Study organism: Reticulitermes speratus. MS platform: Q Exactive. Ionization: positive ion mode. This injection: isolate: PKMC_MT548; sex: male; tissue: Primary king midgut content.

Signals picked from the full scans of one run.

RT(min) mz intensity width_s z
22.81 803.5444 9.4e4 9 1
22.83 368.4250 1.1e5 25 1
23.03 551.4897 2.5e5 11 1
23.03 573.4716 1.2e5 8 -
23.06 674.4841 1.0e5 11 1
23.15 336.3260 1.1e6 12 1
23.20 491.4573 1.4e5 11 1
23.28 371.3156 2.6e5 18 1
23.28 388.3422 1.4e5 18 1
23.37 478.1781 1.2e5 12 1
23.83 688.4999 2.0e5 12 1
24.43 702.2142 1.6e5 11 1
24.60 491.4573 5.7e5 11 1
24.96 511.8296 9.3e4 35 -
25.04 638.3375 3.1e5 11 1
25.08 659.2684 9.6e4 14 1
25.32 379.0137 8.6e5 7 1
25.32 573.9004 4.5e5 7 -
25.32 393.0656 1.8e5 7 -
25.32 256.0868 1.3e5 36 -
25.32 294.1488 1.2e5 7 -
25.32 362.9909 1.0e5 56 -
25.32 513.8423 1.0e5 10 -
25.32 377.0186 9.9e4 9 -
25.32 350.9822 9.9e4 7 -
25.62 509.3242 4.2e5 20 1
25.62 493.3501 2.7e5 19 1
25.62 458.2749 1.5e5 62 -
25.62 516.4261 1.1e5 15 -
25.62 442.3011 1.1e5 54 1
25.65 488.3948 2.2e6 17 1
25.65 312.3260 1.4e5 13 1
25.65 464.3736 1.1e5 26 1
25.69 419.3156 2.3e6 58 1
25.69 499.3320 4.1e5 13 1
25.69 518.3631 3.4e5 13 1
25.69 475.3576 3.1e5 11 1
25.69 457.1583 2.8e5 766 -
25.69 327.2528 2.0e5 17 1
25.75 436.4150 1.1e5 9 1
25.75 519.4886 9.6e4 11 -
25.81 491.4573 3.3e5 15 1
25.87 497.3163 2.2e5 11 -
25.87 338.3246 1.9e5 11 -
25.87 338.2776 9.5e4 13 -
25.91 338.3418 4.3e7 11 1
25.91 675.6767 4.5e6 8 1
25.91 355.3682 1.1e6 11 1
25.91 321.3152 4.8e5 11 1
25.91 376.2975 2.6e5 11 1
25.91 360.3236 2.3e5 11 1
25.91 422.2939 1.8e5 11 -
25.91 511.3683 1.4e5 8 -
25.91 451.4260 1.2e5 11 -
25.91 482.3519 1.1e5 11 -
26.18 441.2976 3.7e5 64 -
26.20 457.2716 5.3e5 60 -
26.27 492.4413 2.8e5 11 1
26.60 338.3417 5.8e5 14 1
26.81 552.1969 1.1e5 10 1
27.17 776.2332 1.2e5 11 1
27.20 433.3313 1.7e5 77 -
27.20 547.5200 1.1e5 12 1
27.53 492.4413 1.1e5 14 1
27.93 801.5534 3.1e5 10 1
27.93 822.4827 1.6e5 12 1
28.07 573.9003 1.8e5 6 1
28.41 677.4335 1.3e5 12 1
28.41 694.4602 1.3e5 10 1
28.44 399.3469 1.0e5 12 1
28.48 547.5200 3.4e5 9 1
28.61 447.3469 9.6e4 37 -
29.01 465.3341 1.7e6 14 1
29.05 444.4049 7.5e6 14 1
29.05 427.3782 4.9e6 14 1
29.05 449.3601 1.4e6 14 1
29.05 472.4361 4.3e5 12 1
29.20 462.1468 5.3e6 15 1
29.20 445.1201 7.9e5 15 1
29.20 466.1410 1.2e5 11 1
29.23 447.3469 3.9e5 11 1
29.23 485.3028 1.3e5 11 1
29.26 340.3573 4.5e5 11 1
29.32 366.3730 8.0e5 12 1
29.41 675.5436 1.2e5 14 1
29.55 876.5611 1.1e5 11 1
29.55 850.2520 1.1e5 11 1
29.59 886.4010 3.8e6 11 1
29.59 869.3733 2.2e6 11 1
29.59 907.3300 2.1e6 11 1
29.59 891.3559 1.1e6 11 1
29.59 914.4318 2.7e5 10 1
29.92 383.3309 3.8e5 12 1
29.98 617.5020 1.1e5 16 1
30.30 516.4263 9.7e4 12 1
30.38 531.4081 5.2e5 10 1
30.41 569.3637 1.1e5 10 1
30.41 553.3901 1.1e5 8 1
30.63 730.5388 2.1e5 16 1
30.73 385.3465 1.4e5 11 1
30.90 852.5607 2.0e5 10 1
30.90 640.5879 1.1e5 10 1
31.06 658.5268 1.3e5 12 1
31.09 902.5767 2.8e5 12 1
31.21 701.5596 1.5e5 16 1
31.24 878.5766 1.0e6 12 1
31.24 883.5318 3.4e5 10 1
31.24 899.5041 2.4e5 10 1
31.24 861.5494 1.1e5 12 1
31.30 756.5546 3.1e5 26 1
31.47 744.5547 1.4e5 20 1
31.55 924.2710 9.9e4 9 1
31.58 661.5284 1.9e5 30 1
31.58 449.3603 1.1e5 12 1
31.64 866.5757 9.2e4 12 1
31.78 782.5702 4.9e5 13 1
31.96 703.5753 6.8e5 26 1
32.04 573.9002 2.1e5 7 -
32.07 706.5386 1.8e5 14 1
32.07 866.5761 1.3e5 13 1
32.14 536.1660 3.1e7 11 1
32.14 519.1396 2.5e5 10 1
32.14 503.1068 1.3e5 11 -
32.14 281.0485 1.0e5 11 -
32.17 304.8957 1.1e5 593 -
32.32 740.5231 2.8e5 11 1
32.32 770.5699 1.0e5 17 1
32.38 368.3887 1.5e5 11 1
32.45 732.5545 1.1e6 26 1
32.48 645.5336 5.8e5 21 1
32.48 675.5439 1.8e5 19 1
32.48 728.5230 9.2e4 12 1
32.51 667.5154 1.4e5 27 1
32.76 717.5912 1.8e5 22 1
32.83 880.5922 7.4e5 12 1
32.83 885.5475 2.3e5 13 1
32.83 901.5203 1.5e5 13 1
32.86 720.5544 1.8e5 17 1
32.98 690.5075 2.1e5 11 1
33.04 758.5702 3.1e6 29 1
33.04 573.9005 9.9e5 10 -
33.04 379.0137 5.3e5 8 1
33.04 904.5924 3.4e5 12 1
33.04 780.5519 1.7e5 31 1
33.04 393.0657 1.4e5 8 -
33.04 796.5262 1.1e5 29 1
33.04 362.9909 9.5e4 32 -
33.08 668.6190 1.5e5 13 1
33.08 909.5473 9.9e4 12 1
33.14 702.5881 1.8e5 12 1
33.14 724.5702 9.8e4 12 1
33.17 603.5350 9.2e4 14 1
33.21 880.5923 1.1e6 12 1
33.21 746.5702 9.3e5 24 1
33.21 885.5472 3.7e5 12 1
33.21 901.5199 2.7e5 12 1
33.21 863.5653 1.5e5 10 1
33.28 808.5854 3.5e5 22 1
33.34 573.9006 4.5e6 6 -
33.34 513.8429 1.9e6 8 -
33.34 379.0137 1.0e6 8 1
33.34 393.0657 3.0e5 8 -
33.34 378.9783 1.3e5 10 -
33.34 377.0185 1.1e5 10 -
33.37 716.5232 4.1e5 27 1
33.37 360.9906 1.4e5 8 -
33.41 788.5446 3.0e5 54 1
33.41 659.5494 1.6e5 24 -
33.41 547.3999 1.3e5 12 1
33.41 738.5047 1.0e5 27 1
33.44 784.5860 1.5e7 12 1
33.44 806.5678 7.8e5 14 1
33.44 822.5420 6.1e5 12 1
33.44 868.5376 1.0e5 16 -
33.47 810.6005 1.5e5 12 1
33.47 648.5558 1.5e5 12 1
33.70 554.5145 1.1e5 13 1
33.73 704.5231 1.1e5 15 1
33.76 729.5914 1.1e5 32 1
33.80 766.5340 1.9e5 22 1
33.94 772.5858 1.0e6 24 1
33.97 742.5390 6.4e6 10 1
33.97 764.5207 1.2e6 10 1
33.97 780.4946 8.6e5 10 1
33.97 802.4767 2.6e5 10 1
33.97 786.5026 2.5e5 10 1
33.97 826.4925 1.6e5 13 1
33.97 842.4636 1.5e5 8 1
33.97 864.4468 1.2e5 10 1
33.97 360.9905 1.2e5 11 -
34.04 740.6047 1.1e5 14 1
34.10 689.5597 5.0e5 21 1
34.10 711.5417 1.3e5 23 -
34.16 744.5976 9.4e4 13 1
34.32 810.6012 1.0e5 17 1
34.35 731.6069 4.8e5 19 1
34.35 866.6129 3.6e5 10 1
34.35 871.5679 1.6e5 12 1
34.39 610.1845 5.5e6 12 1
34.39 849.5860 2.8e5 12 1
